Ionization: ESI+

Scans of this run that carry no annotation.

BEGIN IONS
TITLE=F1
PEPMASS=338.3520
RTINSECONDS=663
69.0737 40
77.0424 28
79.0590 35
81.0739 66
83.0896 100
91.0590 27
93.0747 65
95.0909 40
97.0668 45
97.1066 63
100.0756 24
107.0900 52
109.1072 25
114.0994 23
121.1059 32
125.1021 27
135.1215 20
281.0593 20
END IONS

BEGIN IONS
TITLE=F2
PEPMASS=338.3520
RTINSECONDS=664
69.0732 45
81.0752 59
83.0899 100
84.0951 19
91.0589 30
93.0757 33
95.0899 67
97.0693 43
97.1050 66
100.0812 39
107.0900 53
109.1055 22
121.1073 23
135.1221 31
207.0388 25
250.9919 23
265.0283 40
281.0630 57
END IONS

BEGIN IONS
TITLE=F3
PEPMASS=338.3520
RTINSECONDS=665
69.0740 36
79.0574 45
81.0742 46
83.0882 67
86.0642 28
93.0739 50
95.0908 46
97.0687 27
97.1045 46
109.1048 36
121.1056 37
207.0395 32
248.9953 95
249.9990 36
250.9948 63
265.0299 100
266.0272 39
281.0611 89
END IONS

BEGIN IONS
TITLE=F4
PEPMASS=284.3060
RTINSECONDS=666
70.0731 7
74.0642 9
79.0500 15
81.0758 8
85.1042 6
87.0132 6
88.0800 100
93.0724 7
102.0969 42
106.0927 10
116.1120 11
121.1126 8
138.9603 6
158.1610 10
224.1458 6
264.2843 6
270.2968 6
284.3028 85
END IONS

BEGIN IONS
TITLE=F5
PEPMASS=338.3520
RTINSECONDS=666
67.0565 18
69.0741 30
79.0580 20
81.0751 23
83.0884 61
91.0570 30
93.0739 72
95.0904 41
97.0694 28
97.1052 47
100.0799 21
107.0910 29
109.1069 21
121.1055 31
135.1199 17
248.9977 100
265.0273 64
281.0592 65
END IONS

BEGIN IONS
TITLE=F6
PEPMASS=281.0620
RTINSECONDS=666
71.0901 11
74.0651 15
79.0636 10
83.0537 22
83.0882 13
88.0799 100
93.0753 8
97.1054 13
102.0958 37
105.0772 11
116.1131 24
129.0686 17
134.1013 16
142.1394 18
158.1517 12
165.0791 8
248.9975 9
265.0183 10
END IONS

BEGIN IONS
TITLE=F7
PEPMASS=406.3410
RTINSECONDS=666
81.0209 12
108.9807 7
109.0368 7
148.1201 8
165.1660 8
198.1250 9
207.0412 17
209.0365 22
211.0157 6
222.9247 7
228.0707 7
265.0249 16
284.0379 8
288.7625 26
308.0063 8
360.3370 100
374.1660 7
388.0952 8
END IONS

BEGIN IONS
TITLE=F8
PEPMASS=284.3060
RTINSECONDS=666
70.0680 8
71.0890 7
83.0889 10
86.0606 19
88.0790 100
95.0876 5
97.1069 8
100.0786 5
102.0966 52
106.0923 8
111.0837 4
116.1166 9
121.1061 8
156.9694 5
200.2053 5
228.2363 7
242.2450 9
284.3040 83
END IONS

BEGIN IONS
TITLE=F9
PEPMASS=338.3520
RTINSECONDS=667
69.0743 30
79.0594 38
81.0732 77
83.0895 79
91.0604 28
93.0737 56
95.0914 53
97.0678 42
97.1049 80
107.0920 69
121.1066 33
135.1209 29
207.0367 34
248.9964 92
265.0263 100
267.0161 30
281.0588 70
282.0612 38
END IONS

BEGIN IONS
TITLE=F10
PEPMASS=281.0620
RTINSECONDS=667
67.0596 14
74.0647 18
79.0605 14
83.0866 12
85.0706 12
88.0783 100
93.0736 12
95.0911 18
102.0964 32
130.1334 11
133.0211 28
135.1068 14
186.1954 10
205.0225 17
207.0353 18
210.1346 12
222.1042 23
248.9963 12
END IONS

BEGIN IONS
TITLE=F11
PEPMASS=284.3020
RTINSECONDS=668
55.0579 6
68.0664 9
69.0762 11
72.0509 8
83.0914 19
86.0602 7
88.0791 100
100.0777 10
102.0980 26
106.0833 15
106.0908 19
107.0559 8
107.0900 19
108.0744 13
116.1166 13
156.9648 10
205.0856 10
284.3031 63
END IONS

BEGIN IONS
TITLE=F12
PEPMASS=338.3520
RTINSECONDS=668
67.0566 31
69.0741 38
81.0741 93
83.0897 48
85.1057 28
93.0754 73
95.0894 100
97.0685 44
97.1062 80
100.0784 27
105.0752 29
107.0905 48
109.1053 47
121.1046 37
135.1213 61
248.9952 68
265.0278 53
281.0594 50
END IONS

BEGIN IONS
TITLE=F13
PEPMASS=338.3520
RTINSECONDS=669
69.0739 37
72.0857 24
79.0593 35
81.0731 65
83.0882 100
91.0589 29
93.0740 48
95.0898 60
97.0698 68
97.1060 45
100.0784 21
107.0908 78
111.0869 27
121.1072 28
128.1102 32
135.1232 34
149.1339 22
248.9935 26
END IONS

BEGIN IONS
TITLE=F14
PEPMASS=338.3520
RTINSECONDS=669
69.0747 54
72.0819 30
79.0577 57
81.0734 67
83.0895 48
86.0661 19
91.0592 41
93.0756 100
95.0909 56
97.0675 43
97.1055 86
100.0788 41
107.0897 85
111.0820 24
121.1049 55
125.1040 22
135.1221 23
248.9987 17
END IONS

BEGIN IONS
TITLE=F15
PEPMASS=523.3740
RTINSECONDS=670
95.0868 9
107.0841 5
128.0647 7
131.0063 6
155.0881 12
211.1061 16
221.1088 10
237.1171 7
243.0957 5
253.1377 7
327.9887 11
333.0534 5
407.7995 5
432.3640 6
441.8008 5
487.3619 5
507.3604 5
523.3740 100
END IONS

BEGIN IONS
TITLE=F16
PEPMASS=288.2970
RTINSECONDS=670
57.0540 8
57.0746 7
70.0686 79
88.0796 100
89.0745 10
89.0830 8
91.0620 11
106.0904 62
108.1027 7
124.0926 8
143.1010 12
182.0128 11
223.0284 8
242.2572 10
270.2874 7
270.2979 7
271.3001 8
288.2941 53
END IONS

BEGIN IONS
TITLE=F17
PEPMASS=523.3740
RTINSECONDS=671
86.0588 3
91.0607 2
95.0881 6
97.1067 3
119.0933 4
160.0819 4
183.1229 4
187.0168 2
211.0965 11
211.7584 2
244.0048 3
271.3267 3
283.2620 2
298.3492 2
299.2475 6
356.2885 4
412.3477 2
523.3710 100
END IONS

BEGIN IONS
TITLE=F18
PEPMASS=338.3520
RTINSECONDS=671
67.0590 29
69.0752 28
77.0421 25
79.0585 21
81.0746 27
83.0892 85
91.0586 25
93.0764 59
95.0889 100
97.0681 54
97.1042 54
100.0799 37
107.0904 22
109.1039 36
111.1195 48
121.1048 40
135.1192 21
156.9565 21
END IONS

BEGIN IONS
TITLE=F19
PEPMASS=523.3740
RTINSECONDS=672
71.0885 6
84.0825 16
95.0905 10
145.1147 5
173.0787 10
194.0510 6
204.0334 6
208.0413 9
216.1343 10
257.2601 6
270.3180 33
308.9935 6
313.2040 11
330.7175 6
385.1852 7
385.7885 6
467.2170 7
523.3768 100
END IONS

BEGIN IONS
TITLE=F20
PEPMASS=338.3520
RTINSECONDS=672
69.0728 17
72.0872 12
77.0430 17
79.0562 33
81.0736 90
83.0901 81
93.0740 65
94.0772 15
95.0893 33
97.0706 21
97.1062 100
107.0882 39
109.1059 15
114.0977 23
121.1027 30
135.1213 31
149.1368 20
194.9834 15
END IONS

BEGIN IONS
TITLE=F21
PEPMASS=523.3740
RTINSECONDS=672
107.0544 7
125.1067 7
147.0744 9
173.1421 6
209.0281 15
211.1122 13
257.7738 7
277.1087 6
284.0671 7
298.3574 12
313.2812 9
348.1684 6
385.1853 8
393.2319 6
409.0469 7
462.3174 7
465.1343 9
523.3739 100
END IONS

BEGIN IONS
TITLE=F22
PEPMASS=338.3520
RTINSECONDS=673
69.0730 32
79.0576 27
81.0755 54
83.0893 89
86.0688 28
93.0684 43
93.0766 83
94.0783 26
95.0884 100
97.0693 33
97.1043 97
107.0911 46
108.0936 35
109.1070 50
111.1193 35
114.0954 23
121.1061 95
135.1210 39
END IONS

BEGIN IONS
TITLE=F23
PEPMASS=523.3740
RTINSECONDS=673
69.0736 4
109.1052 6
120.0913 3
135.1239 3
142.0770 5
149.1433 11
192.0291 4
211.1120 4
211.1368 3
270.3248 6
278.8929 6
298.3598 4
314.0298 4
314.2824 3
406.2514 3
418.1193 7
513.5748 3
523.3683 100
END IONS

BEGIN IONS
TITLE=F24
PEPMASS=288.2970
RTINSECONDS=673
70.0679 75
72.0852 6
79.0568 6
85.1091 7
86.1087 9
88.0793 40
102.0911 27
106.0901 100
107.0844 13
117.0651 8
140.0269 7
158.9684 11
160.0866 7
172.1244 12
245.2699 7
261.1241 10
270.2829 19
288.2950 99
END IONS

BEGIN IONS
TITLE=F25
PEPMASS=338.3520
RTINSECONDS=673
69.0716 52
77.0441 21
79.0576 46
83.0881 65
86.0621 17
91.0562 17
93.0741 100
95.0881 77
97.0688 69
97.1067 71
101.0857 16
107.0935 16
109.1057 40
111.0824 20
114.0950 33
121.1050 39
125.1013 22
135.1204 23
END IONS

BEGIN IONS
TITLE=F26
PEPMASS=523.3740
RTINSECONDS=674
83.0900 7
130.0678 13
148.1264 6
178.0161 8
194.9822 7
209.1382 6
211.1010 14
283.0658 6
283.2715 10
297.3253 6
299.2696 9
312.2616 7
315.2902 7
327.9657 6
330.9605 10
356.3004 7
468.3611 9
523.3714 100
END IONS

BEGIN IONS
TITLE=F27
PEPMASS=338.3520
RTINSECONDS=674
67.0584 19
69.0744 26
79.0588 47
81.0731 65
83.0887 47
85.1024 16
91.0559 51
93.0743 59
93.1036 26
95.0903 68
97.0686 37
97.1051 100
107.0900 33
109.1050 22
111.0845 15
111.1259 21
121.1056 49
135.1242 33
END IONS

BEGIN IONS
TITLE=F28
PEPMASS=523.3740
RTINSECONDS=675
91.0571 6
122.9971 7
137.0663 7
211.0136 7
213.0701 15
254.2544 6
270.2991 11
270.9874 7
298.3692 11
340.1791 6
343.0789 7
353.1678 7
385.1865 6
404.2468 8
416.2639 11
449.7175 6
483.3717 9
523.3728 100
END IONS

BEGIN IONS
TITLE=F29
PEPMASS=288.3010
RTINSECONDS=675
70.0669 25
71.0722 20
85.1031 37
86.1098 8
88.0810 100
91.0638 14
94.0684 7
101.1225 7
102.0948 23
106.0902 63
108.1015 8
126.0552 7
132.0606 8
135.0789 7
138.9577 9
144.0905 16
270.2898 8
288.3004 65
END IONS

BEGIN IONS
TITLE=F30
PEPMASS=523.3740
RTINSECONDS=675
95.0897 9
97.0670 7
119.0833 7
195.0359 15
206.0670 12
207.0471 18
211.1026 14
240.2494 7
282.2583 11
289.8643 7
311.9009 18
328.9856 8
341.1642 15
392.1020 8
410.8019 10
415.3365 18
505.2902 10
523.3682 100
END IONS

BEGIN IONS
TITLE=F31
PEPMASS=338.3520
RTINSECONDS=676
69.0724 26
79.0598 29
81.0728 32
83.0890 34
93.0752 48
95.0910 57
97.0694 25
97.1068 100
100.0803 25
105.0694 20
107.0915 24
109.1054 33
111.1237 17
121.1071 27
135.1208 23
248.9958 36
265.0263 23
296.3362 17
END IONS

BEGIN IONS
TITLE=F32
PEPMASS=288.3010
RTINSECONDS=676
70.0696 32
81.0704 8
88.0803 84
89.0844 20
102.0959 42
106.0912 50
115.0604 7
146.0976 7
150.0720 13
194.9987 9
205.0268 16
218.1953 7
220.9934 7
249.0008 28
249.9931 14
270.2896 18
271.2856 15
288.2968 100
END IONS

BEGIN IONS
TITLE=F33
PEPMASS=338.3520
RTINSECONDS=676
69.0741 44
79.0589 28
81.0750 39
83.0877 85
91.0609 25
93.0745 100
95.0898 73
97.0692 20
97.1056 75
107.0919 37
109.1044 21
111.0836 46
111.1253 22
121.1067 72
135.1216 24
248.9986 93
265.0292 63
281.0626 62
END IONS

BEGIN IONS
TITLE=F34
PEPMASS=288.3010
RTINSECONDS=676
57.0709 9
70.0698 34
71.0906 6
88.0802 100
88.1031 10
102.0978 24
106.0908 100
133.0160 7
179.0024 12
192.9880 8
196.0051 6
206.0183 7
248.9961 38
249.9999 22
250.0442 9
250.9733 30
267.0062 9
288.2979 34
END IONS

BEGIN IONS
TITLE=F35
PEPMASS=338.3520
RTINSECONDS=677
69.0731 51
73.0512 33
81.0757 47
83.0906 100
93.0742 91
95.0900 37
97.0675 30
97.1035 62
107.0904 47
109.1062 32
114.0956 35
121.1072 30
135.1233 29
207.0393 55
208.0374 55
248.9946 85
265.0238 88
281.0623 85
END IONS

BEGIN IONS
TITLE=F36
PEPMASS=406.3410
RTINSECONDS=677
73.0530 10
131.0372 6
147.0715 100
149.0370 14
149.0518 40
153.0251 34
154.0272 7
164.0313 7
184.9733 7
191.1154 10
209.9633 7
214.0955 9
230.0719 9
248.9997 30
265.0354 21
273.1190 8
281.0608 25
361.3356 26
END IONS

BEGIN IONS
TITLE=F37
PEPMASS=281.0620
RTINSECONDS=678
91.0564 15
121.0639 57
126.0218 19
133.0105 14
133.0188 28
134.0999 23
149.0924 19
178.9730 32
205.0125 25
224.9078 41
225.0151 17
248.9923 84
249.9933 25
250.9749 39
251.1119 100
265.1335 30
266.1253 25
266.1452 35
END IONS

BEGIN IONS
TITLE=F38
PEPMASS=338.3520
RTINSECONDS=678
69.0742 43
71.0915 19
79.0579 43
81.0740 34
83.0888 42
91.0574 26
93.0738 38
95.0901 54
97.1054 30
107.0898 34
109.1063 20
111.0857 21
111.1236 22
121.1041 25
128.1116 19
248.9962 100
265.0290 39
281.0624 29
END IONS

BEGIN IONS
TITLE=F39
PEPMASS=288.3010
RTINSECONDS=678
70.0686 26
88.0799 96
102.0925 9
106.0899 100
107.0295 13
141.0799 9
151.0902 13
156.9661 9
157.9678 18
192.9906 10
199.0252 8
203.0041 10
205.0234 14
248.9926 17
249.9965 9
251.0007 21
270.2938 31
288.2984 51
END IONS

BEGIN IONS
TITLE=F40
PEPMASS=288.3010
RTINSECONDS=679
53.0441 6
70.0687 19
71.0884 7
88.0807 100
106.0906 60
133.0342 4
170.0952 4
178.9790 4
179.0085 8
181.0196 4
211.0021 24
226.2670 5
232.0834 10
247.0208 4
249.0034 9
249.9961 6
269.2662 4
271.2967 9
END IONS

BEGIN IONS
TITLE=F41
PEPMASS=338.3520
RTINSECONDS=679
69.0727 31
77.0416 35
79.0592 47
81.0733 57
83.0904 100
86.0638 62
93.0747 95
95.0899 79
97.0693 53
97.1072 69
100.0796 43
107.0898 68
109.1067 30
123.1208 40
149.1423 23
265.0280 44
278.8865 67
281.0594 32
END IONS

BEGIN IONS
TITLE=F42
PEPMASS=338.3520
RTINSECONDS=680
67.0560 30
69.0716 34
77.0419 32
79.0624 41
81.0747 100
83.0895 89
85.1043 37
91.0560 29
93.0737 77
95.0890 97
97.0690 73
97.1037 79
109.1062 30
111.0847 39
121.1077 64
149.1383 32
265.0292 70
281.0574 44
END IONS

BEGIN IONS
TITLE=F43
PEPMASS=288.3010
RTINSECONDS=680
70.0687 46
71.0886 9
88.0794 100
102.0952 50
106.0912 86
107.0945 15
108.0907 8
123.0800 10
132.9908 29
140.1516 9
140.9560 9
151.1307 18
194.9993 15
227.2067 20
249.0028 20
254.9745 31
270.2872 26
288.2970 85
END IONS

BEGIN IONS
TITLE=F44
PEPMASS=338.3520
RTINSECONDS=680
69.0739 42
72.0863 14
73.0456 14
79.0581 41
81.0731 25
82.0802 22
83.0497 16
83.0880 56
86.0630 15
93.0749 32
95.0909 62
97.1053 100
107.0894 34
109.1050 36
111.0846 17
121.1061 49
248.9962 17
265.0309 38
END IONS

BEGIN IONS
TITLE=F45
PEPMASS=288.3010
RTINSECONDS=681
70.0690 17
71.0918 6
85.0953 9
85.1052 5
88.0806 100
99.0658 4
102.0965 12
106.0922 34
145.1028 4
151.1339 4
157.9669 5
242.2483 4
244.2689 6
249.0018 9
250.9724 5
270.2991 22
281.8994 6
288.3015 29
END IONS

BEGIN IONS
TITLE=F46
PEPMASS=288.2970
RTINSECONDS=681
70.0698 49
86.1017 7
88.0784 88
95.0498 8
100.0750 8
102.0926 13
106.0917 100
121.0793 12
123.1221 7
139.9564 13
148.0945 12
149.0928 13
172.0767 7
229.2113 10
244.1604 10
248.9964 16
270.2887 27
288.3010 29
END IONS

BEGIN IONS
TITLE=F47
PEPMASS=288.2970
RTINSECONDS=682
86.0658 7
88.0798 100
89.0806 5
102.0926 10
104.1029 4
106.0925 38
130.0685 4
139.9506 12
151.1260 4
173.0465 4
179.0058 4
180.0669 5
205.0405 5
206.9925 5
212.2517 4
221.8743 4
258.1446 7
270.2934 16
END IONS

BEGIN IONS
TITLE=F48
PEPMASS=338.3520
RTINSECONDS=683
69.0757 28
72.0858 26
79.0577 79
83.0900 64
85.1024 26
91.0576 45
93.0736 76
95.0894 85
97.0691 41
97.1056 100
100.0798 31
107.0916 86
109.1065 37
111.0803 23
121.1062 38
135.1234 26
139.1148 27
149.1375 23
END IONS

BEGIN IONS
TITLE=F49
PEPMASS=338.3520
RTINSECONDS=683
67.0593 19
69.0746 29
77.0420 16
79.0601 21
81.0743 42
83.0895 43
85.1046 15
86.1029 12
91.0576 14
93.0737 64
95.0886 100
97.0668 17
97.1047 38
107.0900 52
109.1072 22
121.1074 18
122.1119 25
296.3433 13
END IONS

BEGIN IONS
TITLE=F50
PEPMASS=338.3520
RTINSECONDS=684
69.0723 35
71.0887 12
79.0590 40
81.0735 57
83.0886 31
85.1067 16
86.0664 11
91.0591 22
93.0728 100
95.0872 52
97.0709 35
97.1065 36
100.0824 22
103.0768 34
107.0931 42
109.1040 30
114.0945 17
121.1043 22
END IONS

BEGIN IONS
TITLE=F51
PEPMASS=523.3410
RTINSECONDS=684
91.0589 11
93.0746 7
95.0907 13
109.1045 15
151.1576 6
159.0680 13
181.0498 15
265.2606 10
305.2510 6
347.2679 6
365.2701 15
366.2753 7
381.3098 35
382.3103 12
403.2946 14
404.3025 7
463.3105 100
464.3156 35
END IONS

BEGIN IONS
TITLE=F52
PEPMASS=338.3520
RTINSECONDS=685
69.0725 48
79.0595 57
81.0756 47
83.0894 81
91.0611 35
93.0748 76
95.0900 100
97.0705 29
97.1039 88
100.0793 33
107.0924 31
109.1028 21
111.0827 68
121.1059 50
125.1012 55
135.1239 41
135.1378 29
143.0914 20
END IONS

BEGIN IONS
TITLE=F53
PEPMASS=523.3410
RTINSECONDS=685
81.0732 20
93.0738 15
97.1080 15
130.0485 17
135.1184 38
159.0682 18
181.0518 15
265.2620 23
281.0911 19
327.9645 25
365.2790 39
381.3073 74
382.3121 21
403.2921 54
463.2929 25
463.3183 100
464.3133 47
523.3478 48
END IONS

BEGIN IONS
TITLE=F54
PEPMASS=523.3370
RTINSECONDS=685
95.0896 14
121.1078 6
123.1260 6
135.1196 13
151.1595 8
159.0697 14
181.0527 11
207.0354 6
270.3268 5
324.2674 5
365.2697 15
369.3692 6
381.3144 42
403.2944 19
404.2779 12
407.7967 5
463.3168 100
464.3169 9
END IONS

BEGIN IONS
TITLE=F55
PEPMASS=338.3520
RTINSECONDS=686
65.0422 16
67.0568 32
69.0737 18
72.0875 21
79.0580 46
81.0766 38
83.0894 58
86.0661 22
87.9157 18
93.0738 37
95.0894 74
97.0708 32
97.1057 100
100.0804 26
107.0902 31
109.1043 23
111.1211 27
114.0950 17
END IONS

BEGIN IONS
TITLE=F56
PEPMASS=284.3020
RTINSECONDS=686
72.0484 7
85.1070 1
87.0750 1
95.0893 1
100.0814 3
102.0959 5
103.0967 1
114.0963 1
116.1118 12
117.1165 1
130.1276 6
131.1285 1
138.9461 1
144.1447 1
284.3032 100
END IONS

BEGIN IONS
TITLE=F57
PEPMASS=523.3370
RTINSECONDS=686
77.0305 20
81.0755 29
97.1037 36
109.1040 18
121.1014 15
159.0719 29
181.0545 14
265.2536 12
270.3286 13
365.2725 34
381.3123 82
403.2746 15
403.2923 43
463.3199 100
463.4170 12
464.3122 34
468.1389 15
523.3318 58
END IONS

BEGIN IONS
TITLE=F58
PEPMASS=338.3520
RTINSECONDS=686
69.0736 21
77.0347 27
79.0594 23
81.0730 69
83.0891 100
86.0620 22
91.0599 57
93.0735 24
95.0903 69
97.0690 53
97.1032 43
99.0717 22
100.0798 24
107.0868 58
111.1216 23
121.1020 26
135.1236 57
149.1398 27
END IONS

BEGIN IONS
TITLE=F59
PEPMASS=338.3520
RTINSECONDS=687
67.0578 26
69.0746 46
71.0874 24
79.0600 24
81.0743 98
83.0882 100
91.0561 66
93.0736 82
95.0903 97
97.0714 30
97.1047 66
100.0811 40
107.0895 61
109.1020 25
111.1220 20
121.1071 28
169.1390 23
296.3181 29
END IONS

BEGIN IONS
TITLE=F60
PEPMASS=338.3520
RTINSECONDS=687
67.0581 41
69.0754 56
79.0586 37
81.0745 55
83.0922 58
93.0742 57
95.0909 100
97.1049 62
100.0803 50
107.0898 62
109.1028 25
111.0822 23
111.1224 38
121.1062 43
135.1255 42
149.1415 21
156.1799 19
182.1261 28
END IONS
